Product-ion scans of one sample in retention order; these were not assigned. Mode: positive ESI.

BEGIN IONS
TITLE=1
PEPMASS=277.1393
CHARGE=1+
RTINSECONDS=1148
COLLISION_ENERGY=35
98.0727 999
260.0509 704
261.0387 50
END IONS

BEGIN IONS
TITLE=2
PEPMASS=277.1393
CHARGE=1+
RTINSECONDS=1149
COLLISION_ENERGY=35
97.9894 999
260.1118 799
END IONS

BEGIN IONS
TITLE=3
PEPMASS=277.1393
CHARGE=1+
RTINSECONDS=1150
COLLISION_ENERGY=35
98.0271 999
260.0523 834
END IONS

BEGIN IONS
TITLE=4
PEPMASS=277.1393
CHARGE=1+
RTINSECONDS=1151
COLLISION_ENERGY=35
98.0322 999
260.0788 829
261.1467 58
END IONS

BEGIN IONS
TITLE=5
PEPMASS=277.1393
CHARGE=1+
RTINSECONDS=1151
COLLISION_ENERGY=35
97.9826 999
260.0689 856
END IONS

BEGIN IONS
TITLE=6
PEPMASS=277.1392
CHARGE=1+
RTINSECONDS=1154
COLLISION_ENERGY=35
98.0205 999
260.0692 779
261.0850 42
END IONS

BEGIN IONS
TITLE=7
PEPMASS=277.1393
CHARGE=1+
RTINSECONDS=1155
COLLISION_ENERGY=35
98.0135 999
260.0791 850
END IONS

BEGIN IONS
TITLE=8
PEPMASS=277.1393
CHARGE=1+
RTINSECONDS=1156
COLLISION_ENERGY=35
98.0066 999
260.0902 875
261.1670 49
END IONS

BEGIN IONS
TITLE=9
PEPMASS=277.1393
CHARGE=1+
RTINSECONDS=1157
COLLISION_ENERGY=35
98.0013 999
260.1167 834
261.1177 41
END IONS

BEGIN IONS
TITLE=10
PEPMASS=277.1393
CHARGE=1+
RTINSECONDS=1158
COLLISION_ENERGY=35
97.9901 999
260.1292 837
261.1609 69
END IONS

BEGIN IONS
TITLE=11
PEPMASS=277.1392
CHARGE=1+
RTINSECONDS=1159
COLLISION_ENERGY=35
98.0123 999
260.0366 848
END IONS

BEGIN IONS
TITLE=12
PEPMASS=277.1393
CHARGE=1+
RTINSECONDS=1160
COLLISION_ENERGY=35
98.0987 999
260.0376 880
END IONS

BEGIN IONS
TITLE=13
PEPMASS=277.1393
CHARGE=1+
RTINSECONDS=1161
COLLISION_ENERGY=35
98.0176 999
260.0838 899
END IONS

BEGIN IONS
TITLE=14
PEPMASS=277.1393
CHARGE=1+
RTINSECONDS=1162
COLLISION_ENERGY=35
98.0421 999
260.0416 887
261.1726 45
END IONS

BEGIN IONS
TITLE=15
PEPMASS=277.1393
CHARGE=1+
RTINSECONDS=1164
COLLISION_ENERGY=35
97.9941 999
260.0443 912
261.0448 48
END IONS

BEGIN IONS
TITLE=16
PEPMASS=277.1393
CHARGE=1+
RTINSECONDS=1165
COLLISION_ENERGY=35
98.0339 999
260.0388 914
261.1630 41
END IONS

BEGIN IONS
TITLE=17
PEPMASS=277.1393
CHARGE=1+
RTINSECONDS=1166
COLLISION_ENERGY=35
97.9740 999
260.0421 947
261.1448 54
END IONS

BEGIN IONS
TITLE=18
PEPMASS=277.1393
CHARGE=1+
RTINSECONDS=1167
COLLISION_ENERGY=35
97.9956 999
260.0262 970
END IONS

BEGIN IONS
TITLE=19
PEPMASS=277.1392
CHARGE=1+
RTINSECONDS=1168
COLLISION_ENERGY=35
97.9686 999
260.0582 917
261.0632 43
END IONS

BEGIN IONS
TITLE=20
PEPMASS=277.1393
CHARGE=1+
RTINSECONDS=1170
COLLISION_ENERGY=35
97.9975 989
260.0737 999
END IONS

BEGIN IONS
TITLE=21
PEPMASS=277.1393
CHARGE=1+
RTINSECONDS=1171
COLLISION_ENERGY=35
98.0150 999
260.1093 802
END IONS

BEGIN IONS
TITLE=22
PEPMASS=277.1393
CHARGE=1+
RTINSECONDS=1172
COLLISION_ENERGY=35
98.0219 999
260.0605 895
END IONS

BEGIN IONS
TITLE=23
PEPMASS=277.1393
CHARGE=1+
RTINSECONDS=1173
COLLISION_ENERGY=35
98.0374 999
260.0452 991
END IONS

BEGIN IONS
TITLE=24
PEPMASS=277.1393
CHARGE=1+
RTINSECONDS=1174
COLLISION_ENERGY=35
97.9744 999
260.1194 925
END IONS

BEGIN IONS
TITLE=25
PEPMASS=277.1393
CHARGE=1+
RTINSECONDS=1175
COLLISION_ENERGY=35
97.9753 999
260.0859 940
261.0816 50
END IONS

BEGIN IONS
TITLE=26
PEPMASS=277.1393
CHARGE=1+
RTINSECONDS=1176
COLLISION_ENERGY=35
98.0044 984
260.0859 999
261.0169 46
END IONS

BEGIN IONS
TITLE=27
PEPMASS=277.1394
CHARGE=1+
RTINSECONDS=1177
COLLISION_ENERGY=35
98.0194 999
260.0769 907
261.0541 53
END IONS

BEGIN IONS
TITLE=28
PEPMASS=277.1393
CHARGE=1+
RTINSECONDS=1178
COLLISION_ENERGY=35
98.0742 918
260.0669 999
END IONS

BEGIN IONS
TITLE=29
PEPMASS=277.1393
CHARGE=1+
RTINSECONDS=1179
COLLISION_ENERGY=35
97.9802 999
260.1007 945
261.1965 47
END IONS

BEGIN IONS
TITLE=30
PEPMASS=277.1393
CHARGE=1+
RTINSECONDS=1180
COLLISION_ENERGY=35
98.0037 999
260.0485 991
END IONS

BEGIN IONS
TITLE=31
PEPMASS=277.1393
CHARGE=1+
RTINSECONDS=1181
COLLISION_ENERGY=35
98.0369 944
260.0394 999
END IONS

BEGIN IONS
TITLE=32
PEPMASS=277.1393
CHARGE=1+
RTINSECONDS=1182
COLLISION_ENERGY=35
98.0588 999
260.0154 944
END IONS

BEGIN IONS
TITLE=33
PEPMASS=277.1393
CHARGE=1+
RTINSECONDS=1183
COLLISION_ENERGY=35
98.0158 999
260.0790 962
END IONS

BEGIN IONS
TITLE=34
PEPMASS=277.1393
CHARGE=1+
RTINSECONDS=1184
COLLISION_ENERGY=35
98.0144 999
260.0831 963
261.1843 55
END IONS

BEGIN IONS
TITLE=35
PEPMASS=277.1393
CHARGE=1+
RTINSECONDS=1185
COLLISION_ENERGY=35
98.0178 999
260.0922 962
261.1920 57
END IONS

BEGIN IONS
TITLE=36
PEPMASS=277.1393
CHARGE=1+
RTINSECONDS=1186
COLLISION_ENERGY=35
98.0437 983
260.1064 999
END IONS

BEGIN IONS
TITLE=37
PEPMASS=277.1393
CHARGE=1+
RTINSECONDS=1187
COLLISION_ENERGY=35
98.0211 999
260.1039 968
261.0879 47
END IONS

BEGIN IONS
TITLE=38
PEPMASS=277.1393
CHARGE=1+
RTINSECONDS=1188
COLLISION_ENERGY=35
98.0335 986
260.0447 999
261.1041 65
END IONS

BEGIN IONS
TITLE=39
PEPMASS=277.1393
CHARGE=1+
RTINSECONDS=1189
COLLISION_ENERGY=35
98.0244 986
260.0254 999
260.9654 56
END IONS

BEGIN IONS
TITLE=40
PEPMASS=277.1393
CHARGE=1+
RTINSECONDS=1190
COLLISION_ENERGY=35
97.9992 999
260.0402 999
END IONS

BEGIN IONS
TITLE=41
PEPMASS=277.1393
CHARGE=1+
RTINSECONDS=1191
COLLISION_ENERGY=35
98.0247 999
260.0807 956
261.0711 56
END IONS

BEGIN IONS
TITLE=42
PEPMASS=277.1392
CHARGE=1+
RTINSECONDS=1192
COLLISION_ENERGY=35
98.0366 999
260.0397 966
END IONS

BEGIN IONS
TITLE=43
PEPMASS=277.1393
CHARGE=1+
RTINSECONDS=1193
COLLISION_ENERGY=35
98.0578 999
259.9980 965
END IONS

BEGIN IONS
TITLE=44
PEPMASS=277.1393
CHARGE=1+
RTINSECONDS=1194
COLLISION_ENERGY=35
98.0285 999
260.0569 950
END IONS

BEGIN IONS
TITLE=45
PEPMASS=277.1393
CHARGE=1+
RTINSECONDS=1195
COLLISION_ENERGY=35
97.9821 999
260.1014 978
END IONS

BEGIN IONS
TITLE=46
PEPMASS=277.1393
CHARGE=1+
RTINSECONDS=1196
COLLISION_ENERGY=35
98.0406 920
260.0986 999
END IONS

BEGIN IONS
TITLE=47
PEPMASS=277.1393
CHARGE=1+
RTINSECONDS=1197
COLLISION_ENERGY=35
97.9745 968
260.0705 999
261.1884 78
END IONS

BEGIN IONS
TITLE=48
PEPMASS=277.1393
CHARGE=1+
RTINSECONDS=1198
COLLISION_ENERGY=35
98.0591 916
260.0434 999
END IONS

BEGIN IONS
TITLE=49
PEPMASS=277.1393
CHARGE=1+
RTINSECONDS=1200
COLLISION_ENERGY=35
98.0084 945
260.0608 999
END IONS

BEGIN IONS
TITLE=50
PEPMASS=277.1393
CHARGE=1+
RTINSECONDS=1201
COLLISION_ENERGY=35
97.9779 999
260.0738 909
261.1198 67
END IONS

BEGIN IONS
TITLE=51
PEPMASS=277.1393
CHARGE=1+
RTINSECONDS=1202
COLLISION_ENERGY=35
97.9824 999
260.0883 952
261.1981 54
END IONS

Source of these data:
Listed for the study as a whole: Lotus japonicus, blank sample
Mass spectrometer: LTQ-FT (Thermo Fisher Scientific)
Sample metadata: organism: Lotus japonicus; ecotype: MG-20; tissue: flower
Project: Lotus japonicus flower metabolite analysis
